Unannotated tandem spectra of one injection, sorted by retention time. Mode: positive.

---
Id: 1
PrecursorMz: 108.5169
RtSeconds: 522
mzs: [87.005,97.009,97.028,98.014]
intensities: [76,100,43,56]

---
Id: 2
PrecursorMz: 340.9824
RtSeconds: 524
mzs: [131.001,133.089,172.913,177.019,182.947,184.058,233.902,257.747,261.889,264.948,265.124,266.953,267.929,275.955,278.971,279.835,283.311,292.962,295.180,301.065,306.970,323.972]
intensities: [72,50,78,54,67,43,43,48,59,100,41,48,52,76,57,43,80,83,46,57,61,46]

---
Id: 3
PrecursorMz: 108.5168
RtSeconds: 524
mzs: [86.000,96.008,97.009]
intensities: [26,100,30]

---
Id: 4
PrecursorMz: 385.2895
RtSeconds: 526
mzs: [175.910,202.023,205.916,214.936,245.050,271.092,281.885,298.200,298.795,299.014,305.927,314.895,318.898,323.373,332.219,338.086,342.152,345.201,348.814,366.833,383.184,385.293]
intensities: [9,6,7,11,6,5,7,13,7,9,12,8,8,8,14,14,8,9,7,5,6,100]

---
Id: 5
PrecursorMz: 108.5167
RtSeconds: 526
mzs: [87.004,89.508,96.009,98.512,107.014,108.518]
intensities: [82,26,19,100,8,12]

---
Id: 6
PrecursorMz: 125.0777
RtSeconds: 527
mzs: [80.052,83.050,84.960,110.996,115.963,116.977,125.080]
intensities: [11,21,14,18,100,51,53]

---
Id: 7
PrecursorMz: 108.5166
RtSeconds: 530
mzs: [77.998,79.939,82.997,87.002,88.004,96.010,97.009,97.998,98.014]
intensities: [87,43,47,100,47,43,33,37,45]

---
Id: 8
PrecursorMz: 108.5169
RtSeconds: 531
mzs: [77.999,83.049,87.004,95.009,96.010,100.013,105.015]
intensities: [86,49,100,32,43,36,19]

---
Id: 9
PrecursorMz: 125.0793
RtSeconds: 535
mzs: [84.958,91.109,102.971,115.964,116.967]
intensities: [55,24,34,100,15]

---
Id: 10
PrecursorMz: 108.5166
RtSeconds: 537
mzs: [87.004,93.024,96.006,104.888,105.014]
intensities: [100,39,51,48,45]

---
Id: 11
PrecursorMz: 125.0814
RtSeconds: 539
mzs: [80.049,84.960,102.955,112.943,115.961,116.971,119.961,125.080]
intensities: [13,23,12,9,30,100,12,67]

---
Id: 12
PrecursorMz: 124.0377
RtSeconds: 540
mzs: [110.973,113.962,115.963,116.970,117.974,124.039]
intensities: [5,5,10,11,5,100]

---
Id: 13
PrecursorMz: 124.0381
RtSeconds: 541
mzs: [80.049,83.060,84.937,107.059,113.962,114.021,116.969,121.030,124.037]
intensities: [6,12,5,5,14,7,5,7,100]

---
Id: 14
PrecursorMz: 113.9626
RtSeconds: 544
mzs: [80.995,90.947,100.004,113.963]
intensities: [13,31,20,100]

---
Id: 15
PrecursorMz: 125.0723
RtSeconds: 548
mzs: [84.956,98.963,101.950,105.015,112.987,115.961,116.970,119.959]
intensities: [26,20,19,30,14,30,100,17]

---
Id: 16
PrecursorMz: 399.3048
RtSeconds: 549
mzs: [104.107,153.019,155.908,174.979,214.815,217.102,218.926,230.887,254.878,270.919,297.864,309.115,311.044,321.867,337.198,343.848,351.840,360.921,369.776,373.771,383.178,399.307]
intensities: [3,3,6,4,5,4,3,3,5,3,3,5,3,3,4,3,3,3,3,4,4,100]

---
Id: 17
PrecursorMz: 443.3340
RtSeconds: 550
mzs: [81.072,131.000,144.066,159.010,184.942,212.849,229.932,245.064,248.941,265.991,266.955,305.007,324.800,348.878,359.187,363.399,381.865,387.345,396.315,400.333,422.279,443.335]
intensities: [5,6,6,5,7,5,5,6,6,7,7,5,6,7,5,7,7,5,7,10,7,100]

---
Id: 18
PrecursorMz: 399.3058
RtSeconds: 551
mzs: [92.945,115.037,163.911,170.993,182.083,184.893,205.037,208.022,214.951,221.999,263.088,270.885,314.755,314.944,334.170,335.187,335.876,380.828,394.829,395.206,397.287,399.306]
intensities: [9,7,10,9,13,8,9,8,8,8,8,13,9,10,9,12,7,9,8,10,9,100]

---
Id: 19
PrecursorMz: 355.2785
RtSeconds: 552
mzs: [83.084,109.094,133.976,177.909,186.016,188.950,219.869,228.882,242.901,244.908,255.907,263.037,263.237,263.891,270.897,288.917,327.922,330.977,331.290,331.804,348.787,355.281]
intensities: [9,10,13,11,13,17,11,14,15,11,11,13,9,9,14,9,9,9,14,10,10,100]

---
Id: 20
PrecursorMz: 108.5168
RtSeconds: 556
mzs: [77.998,80.007,85.999,87.002,94.013,96.010,97.008]
intensities: [33,11,38,48,34,100,29]

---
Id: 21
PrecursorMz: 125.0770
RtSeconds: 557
mzs: [80.049,82.944,84.946,102.970,115.963,116.968,117.959,125.079]
intensities: [16,8,15,14,51,22,7,100]

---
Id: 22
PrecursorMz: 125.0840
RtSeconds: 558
mzs: [78.036,84.959,93.949,102.973,107.058,115.964,116.970,117.972,125.083]
intensities: [25,31,24,38,34,12,20,24,100]

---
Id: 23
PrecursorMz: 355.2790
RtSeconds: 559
mzs: [77.006,95.087,183.086,212.139,220.035,237.029,250.929,251.272,254.054,256.889,269.017,285.276,308.137,309.898,312.153,312.197,327.141,331.302,333.306,338.270,353.278,355.283]
intensities: [6,5,7,8,5,7,5,5,5,6,5,10,5,8,6,6,8,8,5,6,12,100]

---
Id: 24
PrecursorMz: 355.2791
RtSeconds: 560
mzs: [107.080,115.029,177.129,181.030,182.004,207.210,208.940,209.119,218.918,230.980,248.126,249.914,258.849,268.119,285.806,288.926,295.157,303.186,329.854,331.314,331.412,351.874]
intensities: [100,38,38,47,62,51,36,40,36,62,66,47,68,57,38,66,49,47,38,55,57,47]

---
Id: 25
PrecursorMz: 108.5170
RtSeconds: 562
mzs: [86.008,87.001,94.013,96.010,98.102,99.014,104.868,104.937,105.121]
intensities: [100,69,86,61,61,55,67,47,31]

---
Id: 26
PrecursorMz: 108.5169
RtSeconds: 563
mzs: [87.003,89.006,95.013,106.014]
intensities: [100,19,23,28]

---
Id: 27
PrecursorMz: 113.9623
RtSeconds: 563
mzs: [90.000,90.947,92.950,99.005,113.965]
intensities: [50,63,100,78,28]

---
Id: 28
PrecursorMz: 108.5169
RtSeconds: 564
mzs: [86.983,95.524,98.308,98.484,98.512,105.014,106.518,108.514]
intensities: [9,9,11,4,100,7,6,6]

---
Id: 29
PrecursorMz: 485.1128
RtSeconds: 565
mzs: [139.075,190.956,220.020,227.034,267.011,280.841,290.931,318.874,343.068,344.861,353.189,385.132,404.870,406.814,409.173,422.883,432.012,436.947,439.930,447.061,467.365,485.113]
intensities: [10,9,9,8,7,8,7,9,9,9,9,7,7,13,8,9,9,9,7,8,10,100]

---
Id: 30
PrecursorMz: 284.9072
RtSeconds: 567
mzs: [115.958,123.116,125.095,216.918,218.884,231.901,233.896,241.889,243.879,245.883,247.237,247.873,249.902,251.853,251.914,259.894,261.891,262.947,263.885,265.244,279.903,280.901]
intensities: [8,8,9,10,8,8,8,10,20,9,8,7,13,8,10,40,100,10,23,7,47,13]

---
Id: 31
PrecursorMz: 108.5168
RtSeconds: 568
mzs: [77.001,82.998,87.002,89.007,96.006]
intensities: [76,100,32,89,76]

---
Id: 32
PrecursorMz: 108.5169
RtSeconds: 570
mzs: [86.943,86.988,89.956,95.014,98.018,99.946,100.104]
intensities: [35,21,60,100,49,38,21]

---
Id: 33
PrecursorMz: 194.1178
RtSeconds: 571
mzs: [86.000,102.017,116.972,135.047,143.946,162.970,176.077,176.976]
intensities: [88,42,73,100,52,61,52,55]

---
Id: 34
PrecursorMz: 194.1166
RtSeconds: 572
mzs: [87.054,98.971,117.955,135.043,135.915,149.105,150.981,152.107,152.940,156.038,169.956,170.948,176.947,190.987,194.115]
intensities: [11,7,8,10,6,14,7,14,9,10,7,11,18,9,100]

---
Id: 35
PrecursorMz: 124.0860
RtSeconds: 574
mzs: [96.042,115.961,116.970,119.957,124.085]
intensities: [3,12,3,3,100]

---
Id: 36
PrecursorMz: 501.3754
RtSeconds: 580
mzs: [86.100,127.021,140.043,170.909,185.070,193.125,225.138,232.880,239.196,242.097,298.950,331.955,359.133,363.927,371.766,411.763,426.321,435.779,439.790,440.013,481.190,501.374]
intensities: [6,5,4,4,4,5,4,5,4,4,5,5,8,4,4,4,5,4,4,4,4,100]

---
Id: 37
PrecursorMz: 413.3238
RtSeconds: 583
mzs: [90.976,131.985,167.021,182.900,210.026,231.996,244.890,248.901,249.939,276.813,281.110,301.694,304.945,322.906,353.262,368.837,372.279,372.740,377.137,408.207,410.968,413.324]
intensities: [4,5,7,5,5,8,4,4,5,8,5,5,5,4,5,6,9,6,4,6,4,100]

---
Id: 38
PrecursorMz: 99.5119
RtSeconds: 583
mzs: [87.004,89.001,96.007,96.993,97.010,98.005]
intensities: [29,27,12,21,100,28]

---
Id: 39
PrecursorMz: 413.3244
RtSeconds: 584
mzs: [80.948,129.987,148.932,181.959,190.024,239.884,240.114,241.069,280.813,311.169,318.836,339.185,341.299,345.813,348.874,379.960,398.354,401.789,407.817,409.322,411.241,413.324]
intensities: [10,4,5,5,6,4,7,5,7,4,6,4,4,5,6,5,7,4,4,10,4,100]

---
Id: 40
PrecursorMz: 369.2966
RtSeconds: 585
mzs: [90.973,115.037,156.888,162.987,185.878,230.803,231.159,272.895,291.909,292.106,323.087,338.960,363.781,367.333,369.296]
intensities: [10,11,6,6,8,8,14,8,5,7,11,12,8,7,100]

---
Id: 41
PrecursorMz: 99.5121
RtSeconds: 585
mzs: [87.007,88.004,97.009]
intensities: [50,75,100]

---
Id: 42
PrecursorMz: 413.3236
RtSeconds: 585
mzs: [83.086,94.031,219.128,227.900,242.880,247.922,257.816,281.177,291.902,312.927,333.785,339.232,341.902,350.903,354.849,359.227,364.881,371.092,389.195,390.905,404.437,413.324]
intensities: [8,9,10,9,8,12,7,7,8,8,10,11,7,8,10,6,8,6,7,11,8,100]

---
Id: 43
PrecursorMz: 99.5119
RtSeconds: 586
mzs: [77.999,81.961,87.868,88.001,97.010,98.007]
intensities: [21,21,14,41,100,20]

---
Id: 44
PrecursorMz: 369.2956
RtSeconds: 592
mzs: [156.135,181.029,182.897,184.882,203.879,212.039,244.968,246.868,247.156,287.902,288.122,324.322,347.848,360.212,365.985,367.174,369.291]
intensities: [7,6,5,5,6,5,8,5,3,5,6,5,7,7,8,12,100]

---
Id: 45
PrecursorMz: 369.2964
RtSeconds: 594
mzs: [109.100,137.056,141.988,162.904,182.894,184.886,218.849,236.138,240.244,260.098,270.922,277.936,293.182,293.214,295.120,322.824,327.209,347.032,349.008,349.319,357.059,369.300]
intensities: [12,7,9,7,9,9,8,11,9,9,9,9,8,9,8,9,12,9,10,10,9,100]

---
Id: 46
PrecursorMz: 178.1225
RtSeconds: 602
mzs: [76.110,119.048,128.963,146.860,146.954,149.019,149.079,150.058,153.942,165.077,178.120]
intensities: [9,20,6,5,5,5,8,4,5,7,100]

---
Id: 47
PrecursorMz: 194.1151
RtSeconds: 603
mzs: [135.018,135.042,135.923,136.042,153.974,154.962,174.896,189.115,194.118]
intensities: [6,35,7,11,7,8,6,9,100]

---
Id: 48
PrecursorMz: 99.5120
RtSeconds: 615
mzs: [78.999,83.998,88.006,96.009,97.009]
intensities: [69,33,51,54,100]

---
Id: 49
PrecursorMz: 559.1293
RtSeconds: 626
mzs: [223.068,225.039,226.042,226.894,271.045,296.001,301.057,336.990,358.065,371.104,372.109,373.096,374.112,435.813,441.982,518.201,521.148,533.710,533.940,537.179,556.911,559.127]
intensities: [6,10,5,4,6,5,4,4,6,7,11,9,5,7,4,4,5,4,4,4,4,100]

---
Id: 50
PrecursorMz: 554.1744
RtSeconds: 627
mzs: [164.919,207.031,223.062,225.042,225.058,227.026,266.988,281.051,285.006,294.195,297.078,299.061,318.783,355.073,357.062,371.102,372.102,373.095,374.104,487.984,519.136,533.734]
intensities: [6,25,77,14,24,6,6,13,22,6,11,16,6,25,9,100,10,13,6,6,9,6]

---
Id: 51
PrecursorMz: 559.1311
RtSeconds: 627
mzs: [223.060,224.065,226.042,227.020,227.037,266.016,267.014,286.835,299.076,300.065,301.061,355.068,357.080,359.073,372.100,373.065,373.101,374.105,375.097,382.953,515.327,559.132]
intensities: [5,3,5,3,3,2,2,2,3,2,2,4,2,3,4,3,7,5,2,2,2,100]

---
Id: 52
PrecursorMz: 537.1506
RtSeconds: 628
mzs: [149.044,151.024,192.963,204.092,223.062,225.042,227.025,266.986,281.054,285.006,286.022,299.063,300.069,303.019,355.070,356.064,371.096,372.097,399.297,441.134,490.126,513.014]
intensities: [11,17,10,10,38,49,15,17,15,33,12,53,13,11,52,29,100,29,10,12,11,11]

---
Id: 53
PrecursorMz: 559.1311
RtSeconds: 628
mzs: [80.948,223.065,225.057,226.057,227.042,230.874,279.973,289.102,299.069,301.059,313.274,347.788,355.069,357.068,371.097,373.095,374.092,374.110,375.096,385.789,426.303,559.131]
intensities: [2,3,4,2,2,2,1,2,4,4,1,2,1,6,4,7,2,2,2,2,2,100]

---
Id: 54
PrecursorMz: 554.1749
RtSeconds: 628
mzs: [91.057,179.079,207.030,223.063,224.064,225.042,266.996,281.052,285.011,286.011,297.082,299.060,300.060,350.081,355.070,356.085,371.099,372.100,373.101,431.493,513.276,527.977]
intensities: [8,6,23,45,13,42,10,16,13,12,12,27,13,7,52,8,100,23,17,7,12,9]

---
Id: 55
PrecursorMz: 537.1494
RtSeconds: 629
mzs: [104.993,140.978,147.114,158.901,207.028,223.064,224.060,227.059,265.021,297.082,355.071,357.069,363.180,366.338,371.102,372.108,409.223,430.706,447.140,452.904,495.303,535.454]
intensities: [13,13,17,12,16,21,22,17,13,17,56,17,14,15,100,31,12,12,15,15,15,13]

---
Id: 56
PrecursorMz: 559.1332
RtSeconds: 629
mzs: [109.029,183.026,200.856,223.063,227.919,248.047,253.855,254.068,285.012,288.013,299.071,301.059,357.079,370.717,373.055,373.092,374.097,396.804,459.271,499.750,557.269,559.132]
intensities: [6,5,5,8,5,5,5,5,5,6,9,14,10,5,6,4,10,5,7,5,5,100]

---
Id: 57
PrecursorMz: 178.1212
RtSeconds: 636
mzs: [81.070,101.093,119.049,135.924,136.086,137.925,148.083,155.973,162.126,166.984,169.940,173.942,178.120]
intensities: [5,4,14,5,6,12,4,7,5,7,4,6,100]

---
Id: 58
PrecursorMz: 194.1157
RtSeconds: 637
mzs: [111.053,135.043,150.096,152.080,152.988,154.962,155.969,170.943,194.115]
intensities: [7,15,8,11,7,8,9,10,100]

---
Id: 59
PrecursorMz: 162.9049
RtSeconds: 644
mzs: [117.981,119.010,119.961,137.979,162.907]
intensities: [11,13,7,10,100]

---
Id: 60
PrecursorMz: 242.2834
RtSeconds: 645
mzs: [82.944,115.962,153.063,182.890,184.865,195.096,195.237,200.970,203.076,208.887,218.984,225.096,225.142,233.900,238.879,242.284]
intensities: [6,5,9,10,7,11,19,12,19,10,9,8,16,9,12,100]

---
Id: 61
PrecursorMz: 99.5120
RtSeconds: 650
mzs: [88.001,92.007,97.010]
intensities: [45,22,100]

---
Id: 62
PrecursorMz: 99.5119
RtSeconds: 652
mzs: [74.931,88.005,89.000,96.016,97.008,98.007]
intensities: [16,30,14,18,100,15]

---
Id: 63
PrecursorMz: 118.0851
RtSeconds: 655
mzs: [76.933,94.943,95.945,101.056,115.962,116.026,118.084]
intensities: [2,5,4,5,4,5,100]

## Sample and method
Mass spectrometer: maXis
Run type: blank
Method: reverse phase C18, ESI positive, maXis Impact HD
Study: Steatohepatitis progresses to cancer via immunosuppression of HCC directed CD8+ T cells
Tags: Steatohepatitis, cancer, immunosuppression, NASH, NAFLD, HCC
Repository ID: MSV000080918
